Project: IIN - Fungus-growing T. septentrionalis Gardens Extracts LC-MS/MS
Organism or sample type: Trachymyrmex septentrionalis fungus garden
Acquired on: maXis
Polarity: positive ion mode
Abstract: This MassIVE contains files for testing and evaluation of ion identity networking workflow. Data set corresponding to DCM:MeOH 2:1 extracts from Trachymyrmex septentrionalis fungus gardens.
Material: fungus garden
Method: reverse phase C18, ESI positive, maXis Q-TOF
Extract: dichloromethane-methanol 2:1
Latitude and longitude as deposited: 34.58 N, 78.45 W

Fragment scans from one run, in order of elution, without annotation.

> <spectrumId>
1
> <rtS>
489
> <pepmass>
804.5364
97.0822=15; 146.9780=81; 147.0138=20; 184.0313=13; 184.0800=100; 250.1655=13; 360.1718=31; 379.2054=16
450.9359=13; 465.2312=16; 465.2721=18; 509.3982=16; 564.3590=13; 599.4937=35; 599.5665=20; 600.5020=18
600.5468=14; 621.4955=63; 621.5836=25; 622.4401=22; 622.5157=21; 625.3647=13; 645.5483=13; 744.4783=21
745.5253=35; 746.5189=22; 747.5242=16; 802.5053=21

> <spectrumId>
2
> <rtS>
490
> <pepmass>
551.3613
96.0926=8; 121.0718=15; 139.0564=13; 139.0747=12; 167.0765=65; 168.0718=9; 183.0684=12; 185.0826=100
186.0827=10; 205.0549=9; 207.1507=10; 208.0671=9; 265.0894=9; 267.0815=14; 314.2203=9; 325.0705=11
379.1467=14; 379.1797=11; 379.2089=18; 439.1977=22; 439.2470=9; 491.3516=24; 491.4009=16; 492.4086=10
549.2844=12; 549.3588=14; 549.4015=15; 551.3600=57

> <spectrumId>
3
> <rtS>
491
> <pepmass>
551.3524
95.0697=13; 121.0162=11; 121.0354=9; 121.0636=16; 132.0546=10; 139.0302=11; 139.0690=65; 149.0803=18
163.0600=13; 165.0652=10; 166.9972=9; 167.0355=13; 167.0623=64; 174.1375=11; 183.0609=16; 185.0038=13
185.0803=100; 186.0892=19; 203.0921=9; 379.1388=9; 379.1991=38; 380.1971=9; 431.3026=10; 439.2304=36
491.3373=44; 492.3360=35; 493.3463=10; 549.3556=18

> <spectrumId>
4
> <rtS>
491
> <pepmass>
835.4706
97.0457=32; 142.0206=30; 149.1288=37; 151.0863=30; 161.0923=37; 168.0740=59; 184.0120=34; 184.0791=100
210.0547=44; 243.1955=32; 260.0332=38; 267.9314=33; 337.1345=36; 368.1812=41; 395.1643=37; 415.2170=33
439.2989=36; 466.1153=45; 562.1561=31; 575.4854=67; 575.5149=73; 606.4099=31; 607.2750=42; 663.3172=71
736.5172=32; 777.4971=32; 781.5015=46; 832.5095=31

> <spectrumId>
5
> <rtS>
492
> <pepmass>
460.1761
96.0065=5; 145.0992=5; 147.0744=8; 157.0534=5; 159.0866=6; 161.0899=8; 175.0030=5; 175.1067=6
181.0582=5; 189.1221=72; 190.1250=8; 191.0841=7; 195.0723=6; 196.0758=5; 209.1293=6; 222.0811=5
237.0715=6; 237.1224=100; 238.1259=22; 300.0399=7; 348.0426=6; 356.1045=9; 361.0854=5; 381.3465=5
404.1099=47; 404.1796=6; 405.1171=10; 460.1758=20

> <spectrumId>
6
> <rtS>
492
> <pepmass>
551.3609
131.0879=50; 139.0982=35; 167.0749=97; 167.9920=22; 168.0764=26; 185.0829=100; 193.0531=21; 193.1092=29
200.0554=26; 210.0754=35; 216.0513=23; 224.1832=23; 245.0988=44; 267.0936=22; 292.1201=21; 340.2274=27
377.1975=42; 379.2349=50; 379.2761=27; 379.3347=29; 405.1415=23; 407.3392=32; 437.2195=42; 439.1769=27
439.2130=50; 440.2400=30; 491.3548=23; 549.3352=53

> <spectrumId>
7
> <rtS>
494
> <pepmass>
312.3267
95.0774=18; 99.0802=10; 102.0771=14; 102.0927=13; 105.0356=14; 114.0902=24; 116.1188=52; 130.1226=33
131.1144=16; 151.1015=12; 167.9955=19; 171.1195=13; 186.1778=15; 197.1264=12; 200.1645=6; 210.9838=12
218.0674=5; 228.2216=13; 228.2460=10; 229.2353=10; 249.3040=15; 256.2499=12; 260.0373=10; 270.3136=15
285.3241=10; 308.9341=9; 310.2872=17; 310.3219=100

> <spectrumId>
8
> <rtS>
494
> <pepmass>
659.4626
95.0778=2; 98.9855=2; 119.0864=2; 123.1143=2; 129.1313=2; 163.1410=2; 177.1525=2; 181.1632=2
183.1786=2; 191.1748=2; 192.0670=2; 210.0758=2; 265.1518=2; 284.1766=2; 312.1393=2; 335.2317=2
354.2070=2; 405.3310=2; 447.3592=2; 493.4132=2; 500.3754=2; 522.4264=2; 563.4885=3; 563.5417=4
564.4896=2; 655.0967=2; 657.4972=3; 659.4569=100

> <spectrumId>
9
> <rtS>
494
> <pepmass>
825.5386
98.0668=16; 126.0571=36; 134.0272=15; 142.0463=23; 151.1466=18; 166.0153=51; 184.0306=24; 184.0777=16
206.0242=52; 249.0186=20; 249.0561=36; 250.0514=18; 332.2386=33; 335.1804=19; 337.1885=16; 350.2541=100
351.2547=33; 352.2791=18; 430.2003=18; 455.2520=21; 466.2315=18; 466.2698=20; 473.2460=30; 491.2786=29
492.2936=16; 509.2871=36; 510.2691=19; 823.4624=52

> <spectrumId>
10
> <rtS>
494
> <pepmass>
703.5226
135.1210=4; 137.1287=3; 148.1204=3; 184.0733=100; 185.0776=11; 192.1428=3; 208.2103=4; 238.1190=3
282.2782=3; 282.9796=3; 283.1151=3; 296.3051=3; 306.2055=3; 339.1314=3; 435.3476=3; 438.1713=9
449.1861=3; 474.3748=3; 561.4860=4; 563.5245=6; 604.5373=4; 633.4169=3; 645.4157=4; 699.4727=7
699.9827=11; 700.4798=15; 700.9980=7; 701.4579=6

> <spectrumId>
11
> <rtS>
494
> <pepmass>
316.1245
105.0704=8; 107.0360=3; 107.0534=10; 108.0547=5; 119.0794=4; 123.0850=5; 126.0129=5; 135.1198=5
154.0227=10; 161.0875=5; 169.0943=4; 197.0862=15; 198.0933=6; 208.1586=3; 215.1677=4; 216.0447=4
253.1642=4; 257.0665=4; 257.2610=4; 259.9957=4; 260.0586=100; 261.0627=28; 262.0553=31; 273.1774=4
285.0587=4; 288.1118=3; 314.2427=7; 316.1214=93

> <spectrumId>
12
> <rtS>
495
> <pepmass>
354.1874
95.0762=4; 104.0606=6; 109.0114=5; 117.0830=6; 118.0818=27; 131.0895=12; 132.0965=4; 135.0852=5
145.0797=4; 145.1021=6; 146.1085=4; 147.0963=5; 147.1294=4; 150.0201=5; 150.0660=7; 150.0838=6
151.0164=5; 152.0291=5; 164.0832=5; 228.0526=100; 229.0594=22; 230.0493=8; 268.0788=28; 269.0898=19
290.0555=5; 296.1186=4; 310.3242=5; 325.1587=5

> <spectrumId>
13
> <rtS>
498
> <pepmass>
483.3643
105.0679=80; 105.0925=75; 109.0607=100; 119.1075=71; 129.0737=68; 131.0855=72; 141.9265=47; 149.1264=69
160.1304=64; 183.0291=48; 193.0609=83; 227.1015=60; 243.1615=80; 245.9599=71; 263.2485=55; 272.1415=64
301.1932=60; 304.0442=56; 313.2374=60; 333.2514=68; 372.7387=77; 384.2302=71; 397.9075=46; 425.2894=64
434.2692=55; 461.8017=61; 468.4002=50; 481.2074=51

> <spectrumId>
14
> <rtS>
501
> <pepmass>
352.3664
101.0415=31; 107.0857=18; 109.1111=31; 109.1353=19; 111.1202=16; 112.0873=17; 116.1404=18; 123.1208=17
156.1703=24; 166.9764=17; 170.1609=23; 170.2049=16; 184.1720=36; 184.2190=18; 188.0663=22; 199.9730=25
201.9660=16; 208.2562=17; 212.2004=22; 212.2271=23; 213.2572=24; 228.0742=16; 268.2479=45; 268.2773=17
337.3443=17; 350.3054=18; 350.3748=26; 352.3624=100

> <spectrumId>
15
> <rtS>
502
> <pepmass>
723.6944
151.0880=8; 152.1389=8; 163.1663=8; 228.1488=8; 229.1826=7; 247.0684=9; 256.2898=13; 260.1208=9
291.1854=10; 296.1342=8; 307.1472=8; 315.1772=7; 323.2125=7; 324.1940=8; 338.3610=11; 379.2226=12
379.2737=9; 380.2295=7; 386.3324=100; 386.3781=58; 386.4113=38; 386.4533=11; 387.3101=18; 387.3639=51
388.3772=11; 388.3982=12; 440.2884=8; 641.4990=8

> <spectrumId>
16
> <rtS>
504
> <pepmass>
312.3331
96.0875=61; 102.0815=100; 107.0874=54; 109.0923=41; 116.1031=81; 121.0900=61; 126.1089=47; 144.1272=46
169.9792=37; 226.2005=33; 228.2189=69; 228.2425=42; 228.2744=62; 229.1884=32; 256.2740=42; 257.3075=22
268.2841=44; 268.3319=36; 270.2761=56; 270.3077=16; 284.3082=44; 285.2933=28; 285.3212=32; 310.7545=28

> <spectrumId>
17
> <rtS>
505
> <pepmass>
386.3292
105.0506=82; 109.1070=79; 147.1052=87; 149.1090=34; 150.0471=86; 151.0750=53; 153.1488=90; 160.0975=72
161.1193=74; 166.1440=97; 168.1367=87; 174.1570=73; 179.9919=54; 194.1143=99; 196.2218=54; 200.9248=76
205.1929=100; 232.9966=67; 239.0500=74; 256.2379=83; 256.2805=75; 259.2698=65; 290.3081=85; 304.2657=96
306.1336=80; 337.0560=32; 384.2654=57; 384.3651=60

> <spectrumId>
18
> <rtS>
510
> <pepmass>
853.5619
126.0362=7; 126.0589=14; 140.0719=7; 142.0159=34; 150.0509=17; 151.0835=15; 166.0204=14; 168.0644=100
169.0714=13; 184.0308=46; 185.0380=8; 186.0598=9; 193.0947=30; 206.0048=9; 231.0423=11; 248.0201=39
249.0466=35; 266.0292=35; 273.0511=22; 284.0475=33; 291.0572=46; 291.1007=31; 292.0623=6; 309.0656=35
309.1075=30; 327.0849=50; 327.1103=44; 328.1376=8

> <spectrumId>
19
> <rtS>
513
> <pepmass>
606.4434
149.0995=6; 153.1157=4; 189.1283=10; 217.1258=15; 217.1582=9; 234.1566=4; 235.1409=8; 237.1359=4
245.1228=6; 258.1529=22; 276.1626=27; 277.1679=11; 281.1735=7; 295.2129=100; 322.1682=15; 336.1815=10
337.1946=11; 356.1114=9; 356.1448=5; 364.1782=8; 387.2431=4; 435.3099=5; 443.2712=7; 443.3124=4
494.2863=6; 494.3251=7; 554.2259=4; 606.4489=16

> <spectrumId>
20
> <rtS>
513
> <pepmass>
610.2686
105.0618=5; 105.0806=6; 147.1073=2; 189.1190=5; 189.1452=6; 217.1456=13; 217.1771=14; 218.1273=3
218.1581=2; 239.1347=2; 281.1511=5; 281.1855=6; 289.1011=2; 295.1946=100; 296.2086=20; 297.2149=4
322.1729=2; 356.1295=10; 357.1418=3; 358.1071=2; 443.2935=5; 443.3383=3; 444.2801=2; 554.1973=3
554.2288=3; 554.2571=3; 610.2737=16

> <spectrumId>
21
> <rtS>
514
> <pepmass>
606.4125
96.0436=4; 149.1062=4; 189.0921=4; 189.1328=9; 190.1229=8; 216.1321=4; 217.1264=16; 217.1577=12
234.1519=5; 235.1304=13; 258.1469=17; 259.1441=5; 276.1630=44; 277.1638=8; 281.1498=9; 295.2073=100
304.1568=5; 322.1684=20; 323.1657=4; 336.1774=20; 337.1777=5; 356.1162=10; 364.1869=6; 382.1891=4
434.2900=16; 435.3016=6; 443.2981=5; 494.3181=4

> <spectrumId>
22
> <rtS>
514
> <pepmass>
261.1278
151.0306=100; 175.1576=90

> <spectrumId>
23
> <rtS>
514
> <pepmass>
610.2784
105.0643=5; 189.1281=9; 190.1172=5; 207.1412=4; 217.1459=11; 218.1055=7; 218.1281=5; 235.1444=5
236.1294=6; 239.1354=6; 258.1460=8; 276.1436=7; 276.1653=6; 277.1581=12; 281.1468=10; 295.1486=17
295.1967=100; 295.2904=6; 296.1450=8; 296.2039=32; 336.1730=5; 356.0947=13; 356.1305=11; 357.1159=6
365.1705=4; 434.2838=4; 443.2846=6; 443.3161=5

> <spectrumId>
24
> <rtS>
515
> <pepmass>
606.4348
115.0514=12; 121.0965=15; 189.1206=25; 190.0816=15; 190.1239=25; 191.1201=15; 207.1647=13; 217.1317=35
218.1278=22; 235.1338=48; 258.1152=23; 258.1498=68; 259.1321=11; 259.1617=22; 276.1558=100; 295.1915=54
304.1419=14; 322.1516=62; 322.1833=26; 323.1358=16; 336.1700=51; 364.1576=31; 434.2592=19; 434.2946=31
434.3085=31; 435.2330=11; 494.3226=16; 603.4250=12

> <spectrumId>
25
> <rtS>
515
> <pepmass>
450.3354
98.0781=20; 121.0889=22; 135.0741=21; 136.1184=51; 145.1090=22; 155.1134=18; 161.0492=22; 168.0368=25
173.1307=39; 192.0758=23; 199.1288=27; 207.1927=19; 218.1535=20; 220.1193=17; 226.1585=24; 228.2065=18
280.1745=17; 281.1527=26; 309.1934=22; 336.1862=21; 340.2863=20; 367.9390=23; 368.0923=19; 368.2570=100
369.2518=19; 369.2955=17; 411.3618=18; 418.2538=21

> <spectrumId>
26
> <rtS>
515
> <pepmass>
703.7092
126.0699=5; 154.0197=6; 168.0024=6; 179.0996=7; 184.0611=31; 184.9055=7; 193.1933=5; 199.9553=5
211.1563=5; 217.1081=6; 270.2650=22; 270.2932=11; 282.2898=11; 311.3202=5; 352.3605=100; 353.3546=37
354.3550=5; 364.3419=13; 364.4147=6; 399.2657=6; 446.1125=8; 478.1084=6; 563.4943=11; 564.4702=9
603.5182=5; 682.6487=5; 701.4606=6; 701.5276=7

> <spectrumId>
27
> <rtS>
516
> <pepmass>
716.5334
95.0917=7; 109.0881=9; 109.1098=8; 110.1134=6; 123.1224=10; 137.1223=11; 239.2367=20; 263.2347=21
264.2651=5; 282.2844=16; 306.2527=6; 306.2848=16; 313.2840=8; 335.1668=5; 337.2580=5; 337.2838=6
338.3004=6; 365.3674=6; 552.1953=12; 552.2274=11; 553.2360=6; 575.5110=100; 575.6164=10; 576.4572=14
576.5122=40; 577.4737=10; 577.5162=16; 696.6831=6

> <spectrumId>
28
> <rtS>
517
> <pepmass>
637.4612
177.0719=30; 223.1541=24; 224.1385=22; 251.1496=65; 252.1191=24; 269.1190=26; 269.1584=64; 283.1737=26
311.1728=24; 353.2200=63; 363.2904=22; 381.2276=50; 381.2829=82; 382.3054=28; 423.2493=47; 423.2956=49
465.3298=22; 465.3622=38; 495.3379=25; 495.4516=100; 496.4023=32; 496.4594=31; 525.3750=24; 553.4332=41
554.4466=26; 577.4830=36; 579.4689=27; 581.2839=23

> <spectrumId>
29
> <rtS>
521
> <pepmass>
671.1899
175.1037=8; 175.1429=3; 191.1412=12; 225.0887=2; 314.0655=4; 330.0847=9; 356.0816=3; 356.1191=6
357.1008=2; 358.1090=2; 448.1319=3; 448.1792=2; 504.1921=100; 505.1919=35; 505.3127=3; 506.1835=16
506.2603=4; 507.1793=3; 575.5006=3

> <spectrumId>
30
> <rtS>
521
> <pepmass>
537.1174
119.0861=3; 136.0214=2; 147.0815=7; 167.9902=3; 175.1402=5; 203.1474=3; 221.0984=3; 252.2699=3
258.0030=2; 282.2761=3; 286.0729=2; 313.0585=7; 314.0609=29; 315.0683=8; 315.1053=3; 370.0754=11
370.1216=100; 370.2033=4; 371.0655=4; 371.1280=26; 372.1183=9
